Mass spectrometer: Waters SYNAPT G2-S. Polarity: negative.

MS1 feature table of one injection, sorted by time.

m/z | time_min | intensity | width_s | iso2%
218.085 | 3.60 | 1.3e3 | 4 | -
489.060 | 3.60 | 1.1e3 | 4 | -
508.216 | 3.60 | 9.6e2 | 10 | -
461.102 | 3.60 | 9.5e2 | 6 | -
393.076 | 3.60 | 8.3e2 | 4 | -
273.168 | 3.60 | 6.0e2 | 6 | -
359.168 | 3.60 | 4.9e2 | 5 | -
831.255 | 3.60 | 3.9e2 | 6 | -
248.130 | 3.60 | 3.6e2 | 5 | -
260.093 | 3.60 | 2.8e2 | 6 | -
223.094 | 3.60 | 2.5e2 | 7 | -
129.019 | 3.60 | 2.5e2 | 11 | -
324.153 | 3.62 | 3.2e3 | 4 | -
193.034 | 3.62 | 2.9e3 | 4 | -
271.152 | 3.62 | 1.5e3 | 5 | -
177.095 | 3.62 | 1.4e3 | 4 | -
399.123 | 3.62 | 1.3e3 | 6 | -
174.955 | 3.62 | 4.7e2 | 10 | -
343.136 | 3.62 | 3.3e2 | 7 | -
361.128 | 3.62 | 2.8e2 | 12 | -
455.179 | 3.62 | 2.6e2 | 8 | -
218.995 | 3.63 | 3.0e3 | 28 | -
415.192 | 3.63 | 8.7e2 | 7 | -
252.085 | 3.63 | 5.9e2 | 7 | -
215.128 | 3.63 | 5.5e2 | 8 | -
441.170 | 3.63 | 4.6e2 | 9 | -
265.117 | 3.63 | 2.9e2 | 6 | -
155.108 | 3.63 | 2.4e2 | 7 | -
184.097 | 3.65 | 2.8e3 | 7 | -
240.122 | 3.65 | 2.4e3 | 5 | -
345.151 | 3.65 | 1.8e3 | 9 | -
218.047 | 3.65 | 1.3e3 | 9 | -
422.145 | 3.65 | 1.3e3 | 9 | -
245.091 | 3.65 | 9.4e2 | 5 | -
137.024 | 3.65 | 8.3e2 | 7 | -
457.157 | 3.65 | 7.3e2 | 5 | -
171.138 | 3.65 | 6.5e2 | 5 | -
345.116 | 3.65 | 4.8e2 | 6 | -
199.096 | 3.65 | 4.5e2 | 9 | -
459.083 | 3.65 | 4.0e2 | 7 | -
274.007 | 3.65 | 3.1e2 | 25 | -
251.127 | 3.65 | 3.0e2 | 9 | -
634.240 | 3.67 | 3.6e3 | 5 | -
449.103 | 3.67 | 3.5e3 | 5 | -
656.222 | 3.67 | 2.9e3 | 5 | -
273.075 | 3.67 | 1.3e3 | 5 | -
227.163 | 3.67 | 9.3e2 | 4 | -
211.060 | 3.67 | 5.4e2 | 17 | -
149.060 | 3.67 | 4.3e2 | 10 | -
624.197 | 3.67 | 2.7e2 | 7 | -
636.165 | 3.70 | 3.7e3 | 5 | -
175.097 | 3.70 | 2.8e3 | 5 | -
658.145 | 3.70 | 1.7e3 | 4 | -
241.085 | 3.70 | 1.5e3 | 4 | -
863.190 | 3.70 | 1.5e3 | 5 | -
873.187 | 3.70 | 1.3e3 | 4 | -
867.219 | 3.70 | 1.1e3 | 5 | -
455.067 | 3.70 | 1.1e3 | 5 | -
435.218 | 3.70 | 7.8e2 | 6 | -
297.168 | 3.70 | 6.5e2 | 4 | -
607.121 | 3.70 | 5.1e2 | 28 | -
441.081 | 3.70 | 2.4e2 | 15 | -
622.183 | 3.71 | 2.5e3 | 3 | -
269.043 | 3.71 | 1.9e3 | 6 | -
399.161 | 3.71 | 1.6e3 | 8 | -
267.122 | 3.71 | 9.0e2 | 7 | -
421.155 | 3.71 | 5.1e2 | 17 | -
447.018 | 3.71 | 5.1e2 | 17 | -
153.019 | 3.71 | 3.3e2 | 18 | -
885.170 | 3.71 | 2.9e2 | 5 | -
404.169 | 3.71 | 2.3e2 | 14 | -
445.072 | 3.73 | 4.1e3 | 7 | -
331.136 | 3.73 | 9.6e2 | 5 | -
449.195 | 3.73 | 4.5e2 | 11 | -
625.132 | 3.73 | 3.8e2 | 25 | -
376.138 | 3.73 | 3.7e2 | 26 | -
301.162 | 3.73 | 2.5e2 | 14 | -
145.013 | 3.73 | 2.5e2 | 8 | -
360.144 | 3.73 | 2.4e2 | 10 | -
658.168 | 3.75 | 4.6e3 | 4 | -
248.004 | 3.75 | 2.3e3 | 22 | -
303.988 | 3.75 | 2.3e3 | 5 | -
879.203 | 3.75 | 1.8e3 | 4 | -
319.137 | 3.75 | 1.1e3 | 6 | -
463.052 | 3.75 | 8.1e2 | 5 | -
270.005 | 3.75 | 7.8e2 | 6 | -
489.097 | 3.75 | 7.4e2 | 4 | -
443.187 | 3.75 | 7.2e2 | 4 | -
348.145 | 3.75 | 6.5e2 | 12 | -
672.126 | 3.75 | 6.3e2 | 4 | -
650.142 | 3.75 | 6.3e2 | 8 | -
347.166 | 3.75 | 6.0e2 | 7 | -
147.044 | 3.75 | 5.8e2 | 12 | -
107.050 | 3.75 | 4.8e2 | 39 | -
385.145 | 3.75 | 4.5e2 | 5 | -
395.133 | 3.75 | 4.4e2 | 12 | -
429.169 | 3.75 | 4.1e2 | 6 | -
300.017 | 3.75 | 4.1e2 | 9 | -
313.162 | 3.75 | 4.1e2 | 11 | -
461.104 | 3.75 | 3.9e2 | 6 | -
232.974 | 3.75 | 3.9e2 | 16 | -
598.116 | 3.75 | 3.9e2 | 9 | -
190.016 | 3.75 | 3.5e2 | 6 | -
463.117 | 3.75 | 3.5e2 | 7 | -
299.147 | 3.75 | 3.1e2 | 18 | -
226.016 | 3.75 | 2.9e2 | 7 | -
320.933 | 3.75 | 2.4e2 | 8 | -
409.135 | 3.76 | 4.0e3 | 5 | -
674.139 | 3.76 | 3.5e3 | 4 | 10
164.071 | 3.76 | 1.4e3 | 15 | -
405.170 | 3.76 | 1.0e3 | 9 | -
469.069 | 3.76 | 1.0e3 | 5 | -
493.165 | 3.76 | 9.8e2 | 4 | -
885.216 | 3.76 | 5.4e2 | 4 | -
362.159 | 3.76 | 4.4e2 | 18 | -
248.093 | 3.76 | 3.6e2 | 16 | -
441.172 | 3.76 | 3.2e2 | 6 | -
473.066 | 3.76 | 3.1e2 | 16 | -
353.031 | 3.76 | 3.1e2 | 16 | -
859.285 | 3.76 | 2.5e2 | 7 | -
214.964 | 3.76 | 2.5e2 | 38 | -
187.006 | 3.78 | 4.7e3 | 27 | 7
271.059 | 3.78 | 4.5e3 | 5 | -
383.166 | 3.78 | 3.7e3 | 4 | -
193.034 | 3.78 | 3.3e3 | 4 | -
379.207 | 3.78 | 3.1e3 | 4 | -
547.137 | 3.78 | 2.8e3 | 4 | -
253.117 | 3.78 | 2.7e3 | 4 | -
895.176 | 3.78 | 1.6e3 | 6 | -
285.168 | 3.78 | 1.0e3 | 5 | -
227.128 | 3.78 | 5.3e2 | 5 | -
259.993 | 3.78 | 5.1e2 | 5 | -
205.006 | 3.78 | 3.7e2 | 27 | -
887.186 | 3.80 | 2.7e3 | 5 | -
713.244 | 3.80 | 1.5e3 | 3 | -
336.145 | 3.80 | 9.5e2 | 25 | -
369.155 | 3.80 | 6.7e2 | 4 | -
661.143 | 3.80 | 6.2e2 | 9 | -
344.115 | 3.80 | 6.2e2 | 9 | -
429.208 | 3.80 | 4.7e2 | 14 | -
403.155 | 3.80 | 4.5e2 | 5 | -
399.103 | 3.82 | 9.7e2 | 4 | -
425.140 | 3.82 | 8.6e2 | 4 | -
204.997 | 3.82 | 8.5e2 | 23 | -
965.256 | 3.82 | 8.2e2 | 3 | -
417.928 | 3.82 | 4.5e2 | 5 | -
421.159 | 3.82 | 4.2e2 | 12 | -
227.036 | 3.82 | 3.5e2 | 12 | -
124.047 | 3.82 | 2.9e2 | 22 | -
242.138 | 3.83 | 4.6e3 | 6 | -
113.024 | 3.83 | 4.3e3 | 6 | -
873.187 | 3.83 | 3.7e3 | 5 | -
485.099 | 3.83 | 2.9e3 | 6 | -
241.085 | 3.83 | 2.8e3 | 5 | -
636.166 | 3.83 | 2.3e3 | 7 | -
807.331 | 3.83 | 1.7e3 | 5 | -
517.036 | 3.83 | 1.6e3 | 5 | -
501.066 | 3.83 | 1.4e3 | 6 | -
455.069 | 3.83 | 1.2e3 | 7 | -
243.122 | 3.83 | 9.1e2 | 6 | -
306.992 | 3.83 | 7.4e2 | 17 | -
119.049 | 3.83 | 5.5e2 | 5 | -
537.064 | 3.83 | 4.8e2 | 5 | -
103.003 | 3.83 | 4.3e2 | 8 | -
643.099 | 3.83 | 3.6e2 | 7 | -
851.225 | 3.85 | 4.3e3 | 5 | -
865.239 | 3.85 | 1.0e3 | 4 | -
303.215 | 3.85 | 9.8e2 | 4 | -
405.174 | 3.85 | 6.5e2 | 13 | -
135.044 | 3.85 | 6.4e2 | 9 | -
447.149 | 3.85 | 5.9e2 | 6 | -
889.149 | 3.85 | 5.6e2 | 5 | -
529.057 | 3.85 | 3.0e2 | 9 | -
387.198 | 3.88 | 3.2e3 | 4 | -
186.112 | 3.88 | 3.1e3 | 4 | -
447.123 | 3.88 | 3.0e3 | 5 | -
245.137 | 3.88 | 3.0e3 | 7 | -
801.283 | 3.88 | 2.7e3 | 5 | -
204.004 | 3.88 | 1.6e3 | 20 | -
218.047 | 3.88 | 1.4e3 | 9 | -
823.265 | 3.88 | 1.1e3 | 6 | -
549.247 | 3.88 | 6.9e2 | 5 | -
346.128 | 3.88 | 4.1e2 | 18 | -
201.112 | 3.88 | 3.7e2 | 11 | -
256.153 | 3.90 | 4.4e3 | 6 | -
193.034 | 3.90 | 3.6e3 | 5 | -
401.177 | 3.90 | 3.5e3 | 6 | -
322.125 | 3.90 | 1.4e3 | 4 | -
694.238 | 3.90 | 9.8e2 | 5 | -
268.116 | 3.90 | 3.9e2 | 9 | -
131.035 | 3.90 | 2.8e2 | 13 | -
374.205 | 3.90 | 2.5e2 | 17 | -
285.180 | 3.91 | 3.5e3 | 4 | -
403.192 | 3.91 | 1.3e3 | 8 | -
287.147 | 3.91 | 1.0e3 | 6 | -
349.145 | 3.91 | 4.9e2 | 14 | -
359.124 | 3.91 | 4.8e2 | 6 | -
197.081 | 3.91 | 4.8e2 | 4 | -
241.142 | 3.91 | 4.2e2 | 8 | -
459.084 | 3.91 | 2.3e2 | 12 | -
